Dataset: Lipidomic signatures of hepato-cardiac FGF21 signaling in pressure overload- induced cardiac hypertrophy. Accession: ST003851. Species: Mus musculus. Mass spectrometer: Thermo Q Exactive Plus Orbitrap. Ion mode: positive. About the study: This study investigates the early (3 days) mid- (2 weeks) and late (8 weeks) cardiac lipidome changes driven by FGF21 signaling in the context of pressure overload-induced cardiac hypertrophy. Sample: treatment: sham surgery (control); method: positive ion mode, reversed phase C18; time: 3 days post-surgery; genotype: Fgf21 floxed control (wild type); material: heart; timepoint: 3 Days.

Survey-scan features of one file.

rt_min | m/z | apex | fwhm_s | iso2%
3.24 | 694.3995 | 7.8e5 | 4 | -
3.24 | 665.3482 | 7.7e5 | 4 | -
3.24 | 643.2922 | 3.7e5 | 4 | -
3.24 | 736.4098 | 2.7e5 | 4 | -
3.24 | 736.4456 | 2.3e5 | 4 | -
3.25 | 496.3761 | 9.0e4 | 5 | -
3.26 | 693.5778 | 1.4e5 | 3 | -
3.26 | 415.3566 | 6.8e4 | 3 | -
3.28 | 486.5033 | 4.9e5 | 5 | -
3.29 | 225.2089 | 2.7e5 | 120 | -
3.29 | 458.4204 | 2.4e5 | 4 | -
3.29 | 820.5490 | 1.5e5 | 6 | -
3.31 | 844.6722 | 7.3e4 | 4 | -
3.32 | 756.6197 | 2.2e5 | 4 | -
3.32 | 560.4232 | 1.7e5 | 4 | -
3.32 | 526.4105 | 1.1e5 | 4 | -
3.32 | 667.4605 | 6.9e4 | 5 | -
3.33 | 490.4254 | 1.2e5 | 6 | -
3.33 | 651.6035 | 9.5e4 | 4 | -
3.34 | 662.4102 | 1.6e5 | 4 | -
3.34 | 676.4259 | 9.0e4 | 3 | -
3.34 | 312.3255 | 7.5e4 | 4 | -
3.36 | 759.5651 | 1.1e6 | 4 | 27
3.36 | 463.3780 | 8.4e4 | 4 | -
3.36 | 881.5893 | 7.9e4 | 4 | -
3.37 | 550.4831 | 1.1e5 | 4 | -
3.37 | 450.3940 | 7.9e4 | 4 | -
3.40 | 512.4678 | 6.9e4 | 4 | -
3.43 | 576.4187 | 1.1e5 | 4 | -
3.43 | 800.6466 | 1.0e5 | 4 | -
3.44 | 712.5941 | 3.3e5 | 4 | -
3.44 | 546.4084 | 2.5e5 | 4 | -
3.44 | 211.1934 | 2.3e5 | 103 | -
3.44 | 584.4529 | 1.6e5 | 4 | -
3.44 | 560.4237 | 1.4e5 | 3 | -
3.44 | 459.3028 | 7.3e4 | 4 | -
3.47 | 822.5649 | 6.8e5 | 10 | 13
3.47 | 804.5540 | 8.8e4 | 9 | -
3.48 | 820.5492 | 4.7e5 | 7 | -
3.48 | 458.4205 | 1.2e5 | 5 | -
3.50 | 838.5597 | 3.0e5 | 10 | 11
3.53 | 385.2734 | 1.5e6 | 5 | -
3.53 | 884.5437 | 1.2e6 | 4 | 14
3.53 | 889.4991 | 4.3e5 | 6 | 16
3.53 | 912.5751 | 2.0e5 | 4 | -
3.53 | 867.5172 | 2.0e5 | 4 | -
3.53 | 911.4809 | 1.4e5 | 5 | -
3.53 | 926.5906 | 1.2e5 | 4 | -
3.53 | 968.6374 | 1.0e5 | 4 | -
3.53 | 954.6218 | 8.3e4 | 4 | -
3.53 | 866.5913 | 8.2e4 | 20 | -
3.53 | 849.5066 | 7.3e4 | 4 | -
3.55 | 702.2138 | 5.0e5 | 4 | 36
3.55 | 580.4338 | 4.8e5 | 6 | -
3.55 | 759.5646 | 1.1e5 | 5 | -
3.55 | 729.2242 | 9.0e4 | 4 | -
3.56 | 497.4675 | 1.6e6 | 4 | -
3.56 | 410.3625 | 1.1e6 | 4 | -
3.56 | 511.4833 | 8.0e5 | 4 | -
3.56 | 455.4204 | 5.7e5 | 5 | -
3.56 | 469.4362 | 3.3e5 | 4 | -
3.56 | 756.6192 | 1.5e5 | 4 | -
3.56 | 154.1225 | 1.4e5 | 5 | -
3.56 | 606.4492 | 1.3e5 | 6 | -
3.56 | 774.5648 | 1.2e5 | 6 | -
3.56 | 483.4518 | 1.1e5 | 4 | -
3.56 | 468.4158 | 7.2e4 | 4 | -
3.58 | 668.5673 | 5.1e5 | 3 | -
3.58 | 312.3256 | 9.2e4 | 3 | -
3.59 | 484.4360 | 1.9e5 | 9 | -
3.59 | 596.5096 | 7.8e4 | 3 | -
3.60 | 510.4519 | 1.5e5 | 9 | -
3.60 | 705.5779 | 1.1e5 | 5 | -
3.61 | 772.5489 | 6.8e4 | 8 | -
3.63 | 195.1228 | 1.4e5 | 21 | -
3.63 | 762.5070 | 8.9e4 | 5 | -
3.64 | 778.5021 | 7.8e4 | 5 | -
3.64 | 464.3736 | 6.7e4 | 23 | -
3.65 | 798.5651 | 1.0e5 | 7 | -
3.65 | 478.4255 | 7.3e4 | 4 | -
3.65 | 796.5493 | 6.6e4 | 7 | -
3.68 | 456.4564 | 6.7e4 | 3 | -
3.70 | 860.5443 | 1.7e5 | 5 | -
3.70 | 361.2734 | 1.3e5 | 5 | -
3.70 | 865.5002 | 7.6e4 | 4 | -
3.72 | 712.5940 | 1.8e5 | 4 | -
3.72 | 788.5234 | 8.4e4 | 11 | -
3.73 | 410.3181 | 2.2e5 | 4 | -
3.75 | 624.5419 | 6.3e5 | 4 | -
3.78 | 886.5600 | 1.0e5 | 5 | -
3.78 | 387.2893 | 8.3e4 | 4 | -
3.79 | 473.2648 | 1.9e5 | 69 | -
3.81 | 176.1392 | 8.1e4 | 110 | -
3.82 | 836.5444 | 8.1e5 | 5 | -
3.82 | 337.2732 | 7.5e5 | 5 | -
3.82 | 385.2737 | 6.1e5 | 5 | -
3.82 | 841.4998 | 4.2e5 | 5 | 14
3.82 | 864.5756 | 2.0e5 | 5 | -
3.82 | 819.5179 | 1.6e5 | 5 | -
3.82 | 863.4816 | 1.5e5 | 5 | -
3.82 | 878.5913 | 1.3e5 | 4 | -
3.82 | 920.6383 | 9.6e4 | 4 | -
3.82 | 801.5072 | 8.3e4 | 5 | -
3.82 | 906.6225 | 7.3e4 | 3 | -
3.85 | 784.5283 | 6.7e4 | 8 | -
3.87 | 521.4317 | 1.7e5 | 4 | -
3.87 | 511.4838 | 1.1e5 | 4 | -
3.87 | 424.3784 | 9.5e4 | 4 | -
3.88 | 665.5105 | 1.3e5 | 6 | -
3.88 | 593.4892 | 8.6e4 | 4 | -
3.89 | 826.5387 | 3.0e5 | 7 | 13
3.91 | 668.5677 | 2.0e5 | 5 | -
3.93 | 582.8877 | 6.8e4 | 4 | -
3.94 | 580.5154 | 7.8e5 | 4 | -
3.97 | 195.1227 | 1.4e5 | 3 | -
3.98 | 488.8817 | 7.8e4 | 4 | -
4.02 | 810.5435 | 8.9e4 | 7 | 100
4.03 | 962.7408 | 1.0e6 | 5 | 20
4.03 | 321.5847 | 4.2e5 | 5 | -
4.03 | 838.5598 | 1.1e5 | 11 | -
4.03 | 213.1904 | 8.4e4 | 56 | -
4.03 | 361.2733 | 6.8e4 | 5 | -
4.05 | 594.4495 | 8.4e4 | 8 | -
4.09 | 856.5126 | 2.1e5 | 9 | 18
4.09 | 612.1637 | 1.1e5 | 7 | 28
4.09 | 344.2943 | 1.0e5 | 4 | -
4.10 | 784.4914 | 1.1e5 | 7 | -
4.12 | 336.2595 | 8.0e5 | 5 | -
4.13 | 195.1227 | 1.5e5 | 12 | -
4.14 | 624.5411 | 1.7e5 | 4 | -
4.14 | 801.5527 | 7.4e4 | 4 | -
4.16 | 470.4720 | 8.7e4 | 4 | -
4.17 | 337.2731 | 5.2e5 | 6 | -
4.17 | 788.5441 | 1.8e5 | 6 | -
4.17 | 882.5286 | 1.4e5 | 9 | -
4.17 | 793.4996 | 1.3e5 | 6 | -
4.18 | 766.4812 | 1.1e5 | 6 | -
4.21 | 536.4890 | 6.5e5 | 4 | -
4.21 | 239.2246 | 1.2e5 | 121 | -
4.21 | 844.5490 | 7.2e4 | 8 | -
4.26 | 802.5389 | 9.7e5 | 7 | 12
4.26 | 874.5364 | 1.2e5 | 7 | -
4.27 | 852.5543 | 1.7e6 | 7 | 16
4.27 | 496.4727 | 2.2e5 | 5 | -
4.30 | 796.5493 | 1.3e5 | 7 | -
4.32 | 707.5940 | 1.9e6 | 5 | 10
4.32 | 354.2999 | 1.9e6 | 5 | -
4.32 | 779.5418 | 8.4e4 | 10 | -
4.33 | 832.5123 | 2.2e5 | 10 | -
4.33 | 412.8073 | 2.0e5 | 5 | -
4.33 | 195.1226 | 1.4e5 | 5 | -
4.35 | 1006.7663 | 1.3e6 | 6 | 20
4.35 | 336.2594 | 2.7e5 | 6 | -
4.35 | 623.5032 | 8.5e4 | 5 | -
4.35 | 900.5591 | 8.3e4 | 3 | -
4.38 | 850.5956 | 2.8e5 | 12 | 18
4.39 | 737.6033 | 2.8e5 | 5 | 10
4.39 | 866.5905 | 1.6e5 | 15 | -
4.39 | 227.2060 | 9.6e4 | 120 | -
4.39 | 752.5225 | 6.9e4 | 10 | -
4.40 | 340.3203 | 4.6e5 | 5 | -
4.40 | 848.5793 | 2.0e5 | 9 | -
4.40 | 369.3049 | 1.6e5 | 5 | -
4.40 | 195.1225 | 1.6e5 | 7 | -
4.41 | 836.5431 | 7.4e4 | 6 | -
4.42 | 787.5958 | 2.3e5 | 5 | 34
4.42 | 580.5142 | 1.6e5 | 5 | -
4.45 | 823.6046 | 1.4e6 | 4 | 13
4.45 | 412.3055 | 7.0e5 | 5 | -
4.45 | 693.5411 | 4.0e5 | 4 | -
4.45 | 858.5279 | 7.5e4 | 12 | -
4.46 | 850.5354 | 7.4e5 | 7 | 9
4.46 | 514.5344 | 6.0e5 | 7 | 7
4.46 | 935.5133 | 1.0e5 | 6 | -
4.48 | 776.2323 | 2.7e5 | 4 | 46
4.48 | 803.2436 | 7.3e4 | 4 | -
4.49 | 424.4872 | 3.3e5 | 129 | -
4.50 | 810.5074 | 5.0e5 | 5 | 12
4.50 | 618.4648 | 3.1e5 | 5 | -
4.50 | 632.4806 | 1.6e5 | 5 | -
4.50 | 599.5036 | 1.2e5 | 6 | -
4.50 | 475.2973 | 8.6e4 | 3 | -
4.50 | 876.5594 | 7.6e4 | 6 | -
4.50 | 832.4888 | 7.3e4 | 5 | -
4.53 | 808.5132 | 7.8e4 | 11 | -
4.54 | 522.4649 | 1.4e6 | 4 | 5
4.54 | 536.4805 | 9.8e5 | 4 | -
4.54 | 435.3597 | 5.2e5 | 5 | -
4.54 | 492.4623 | 5.1e5 | 5 | -
4.54 | 838.5596 | 3.4e5 | 7 | 12
4.54 | 480.4178 | 2.2e5 | 5 | -
4.54 | 494.4333 | 1.6e5 | 4 | -
4.54 | 562.5407 | 8.7e4 | 4 | -
4.56 | 339.2889 | 2.4e5 | 7 | -
4.56 | 385.2735 | 1.6e5 | 6 | -
4.56 | 843.5152 | 1.1e5 | 6 | -
4.57 | 752.5383 | 2.6e5 | 5 | -
4.57 | 710.4911 | 1.4e5 | 5 | -
4.57 | 723.4864 | 1.3e5 | 4 | -
4.57 | 766.5538 | 1.3e5 | 5 | -
